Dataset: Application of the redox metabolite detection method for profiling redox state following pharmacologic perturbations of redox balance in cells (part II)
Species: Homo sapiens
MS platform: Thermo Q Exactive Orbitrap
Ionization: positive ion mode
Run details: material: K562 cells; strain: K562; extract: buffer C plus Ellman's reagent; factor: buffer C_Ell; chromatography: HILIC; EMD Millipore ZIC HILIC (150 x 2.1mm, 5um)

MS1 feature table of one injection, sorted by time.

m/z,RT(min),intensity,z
292.102,8.54,7.0e5,-
448.050,8.54,6.8e5,-
719.057,8.54,6.6e5,-
287.043,8.54,6.5e5,-
501.053,8.54,6.3e5,-
497.059,8.54,6.1e5,-
283.049,8.54,5.8e5,-
391.053,8.54,5.3e5,-
230.113,8.54,5.0e5,-
148.060,8.54,5.0e5,-
393.050,8.54,4.7e5,-
360.139,8.54,4.3e5,-
264.053,8.54,4.3e5,-
503.051,8.54,3.6e5,-
175.119,8.54,3.6e5,-
450.047,8.54,3.1e5,-
178.071,8.54,3.1e5,-
395.047,8.54,2.7e5,-
213.094,8.54,2.4e5,-
382.131,8.54,2.4e5,-
294.118,8.54,2.2e5,-
414.177,8.54,2.1e5,-
194.085,8.58,7.1e5,-
317.181,8.58,5.9e5,-
221.063,8.58,5.4e5,-
386.146,8.58,5.1e5,-
233.026,8.58,4.6e5,-
304.045,8.58,3.7e5,-
416.225,8.58,3.1e5,-
430.229,8.58,3.1e5,-
407.075,8.58,2.9e5,-
373.208,8.58,2.9e5,-
282.063,8.58,2.7e5,-
458.236,8.58,2.7e5,-
251.000,8.58,2.5e5,-
248.016,8.58,2.5e5,-
275.135,8.58,2.1e5,-
399.144,8.58,1.8e5,-
787.601,8.58,1.6e5,-
112.087,8.58,1.6e5,-
294.054,8.58,1.4e5,-
332.095,8.61,1.0e6,-
335.093,8.61,5.9e5,-
390.105,8.61,5.3e5,-
193.095,8.61,4.5e5,-
329.218,8.61,4.0e5,-
951.266,8.61,3.8e5,-
84.044,8.61,3.6e5,-
89.107,8.61,3.2e5,-
625.738,8.61,2.8e5,-
251.123,8.65,9.5e5,-
138.066,8.65,9.0e5,-
157.074,8.65,4.6e5,-
536.165,8.65,2.5e5,-
950.820,8.69,9.8e5,-
296.065,8.69,7.8e5,-
336.087,8.69,5.2e5,-
537.194,8.72,7.7e5,-
125.000,8.72,6.3e5,-
572.231,8.72,4.0e5,-
264.143,8.76,8.9e5,-
612.169,8.76,8.7e5,-
87.055,8.76,8.6e5,-
154.059,8.76,8.3e5,-
259.107,8.76,7.4e5,-
87.079,8.79,9.3e5,-
249.155,8.79,6.0e5,-
131.870,8.83,6.3e5,-
132.285,8.86,5.2e5,-
94.062,8.86,4.2e5,-
195.123,8.86,3.1e5,-
102.128,8.86,2.2e5,-
319.004,8.90,4.2e5,-
687.145,8.90,2.9e5,-
88.076,8.90,2.9e5,-
83.060,8.94,6.3e5,-
145.049,8.94,5.5e5,-
371.042,8.94,5.0e5,-
625.738,8.94,4.7e5,-
199.180,8.94,4.1e5,-
119.090,8.94,1.9e5,-
234.077,8.97,8.7e5,-
244.165,8.97,8.4e5,-
213.098,8.97,7.9e5,-
951.043,8.97,7.4e5,-
157.074,8.97,7.3e5,-
162.076,8.97,5.7e5,-
118.079,8.97,5.7e5,-
230.027,8.97,5.1e5,-
214.091,8.97,5.1e5,-
143.995,8.97,4.0e5,-
237.108,8.97,3.9e5,-
284.079,8.97,3.0e5,-
172.116,8.97,3.0e5,-
299.053,8.97,2.8e5,-
386.146,8.97,2.5e5,-
225.071,8.97,2.4e5,-
356.279,8.97,2.1e5,-
210.061,8.97,2.0e5,-
420.318,8.97,1.9e5,-
